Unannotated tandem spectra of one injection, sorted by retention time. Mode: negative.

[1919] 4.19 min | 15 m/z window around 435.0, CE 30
- 118.97   102
- 146.96   999
- 172.98   202
- 174.96   882
- 180.97   96
- 193.13   46
- 264.90   68
- 290.94   54
- 304.91   112
- 310.87   67
- 325.18   109
- 336.91   49
- 382.86   99
- 410.86   46

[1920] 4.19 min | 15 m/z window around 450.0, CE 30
- 99.01   330
- 118.97   291
- 146.96   999
- 172.98   249
- 174.96   669
- 183.01   260
- 251.06   257
- 269.07   493
- 321.10   248
- 325.18   369
- 339.20   369
- 352.89   262
- 380.88   250
- 383.10   440

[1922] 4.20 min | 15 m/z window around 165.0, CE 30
- 68.99   999
- 90.97   55
- 102.99   405
- 103.99   58
- 104.99   278
- 113.10   50
- 118.96   719
- 130.98   501
- 131.98   77
- 132.98   765
- 136.93   63
- 146.96   309
- 152.97   45

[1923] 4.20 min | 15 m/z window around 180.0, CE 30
- 118.96   589
- 146.96   999
- 174.95   59

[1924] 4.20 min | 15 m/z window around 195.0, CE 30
- 59.01   225
- 61.99   789
- 118.97   308
- 135.04   276
- 150.94   588
- 160.98   761
- 168.95   879
- 168.96   999
- 172.98   501
- 178.93   559
- 180.97   301
- 188.97   303
- 191.11   256
- 195.14   267

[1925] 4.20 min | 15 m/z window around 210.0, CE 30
- 134.96   93
- 144.01   160
- 152.97   168
- 160.98   66
- 162.95   122
- 180.96   999
- 181.97   205
- 182.96   192
- 188.97   107
- 197.99   81
- 204.03   106
- 207.01   59
- 207.14   67
- 208.96   70

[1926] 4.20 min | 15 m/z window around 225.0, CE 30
- 102.99   213
- 130.98   150
- 160.98   105
- 166.99   92
- 174.99   98
- 176.96   171
- 178.93   370
- 180.96   214
- 188.97   301
- 194.98   232
- 196.94   999
- 202.99   84
- 204.95   111
- 224.94   111

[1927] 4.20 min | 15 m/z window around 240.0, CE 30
- 89.01   239
- 102.99   811
- 130.98   999
- 132.98   281
- 146.96   292
- 158.98   263
- 176.96   270
- 188.97   463
- 190.97   323
- 196.94   472
- 204.95   429
- 212.14   244
- 216.97   669
- 218.97   565

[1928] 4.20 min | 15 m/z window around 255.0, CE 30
- 102.99   779
- 117.00   381
- 118.96   223
- 120.95   160
- 130.98   999
- 132.98   263
- 146.96   548
- 158.98   185
- 174.95   271
- 204.95   206
- 230.98   137
- 232.95   311
- 250.02   341
- 252.02   290

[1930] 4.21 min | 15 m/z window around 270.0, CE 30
- 102.99   87
- 118.97   146
- 121.03   456
- 127.11   586
- 130.98   304
- 132.98   167
- 134.04   999
- 146.96   501
- 147.01   139
- 158.98   137
- 160.98   104
- 174.96   249
- 220.93   101
- 248.92   114

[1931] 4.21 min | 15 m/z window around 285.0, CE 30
- 118.96   45
- 130.98   112
- 132.98   76
- 146.96   277
- 158.98   66
- 174.95   250
- 197.12   41
- 212.14   999
- 213.15   150
- 242.15   870
- 243.16   145

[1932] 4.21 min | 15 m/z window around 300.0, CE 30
- 118.96   149
- 146.96   999
- 174.95   672
- 220.93   48
- 250.02   94
- 252.02   89
- 297.15   43

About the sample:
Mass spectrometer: Thermo Q Exactive Orbitrap
This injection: method: negative ion mode, C18 reversed phase; run type: standard; material: small molecule standard mixes; pulldowngroup: standards; sample source: standards (STD); chromatography: Reversed phase; Thermo Hypersil GOLD aQ C18 (100 x 2.1mm,1.9um)
Title: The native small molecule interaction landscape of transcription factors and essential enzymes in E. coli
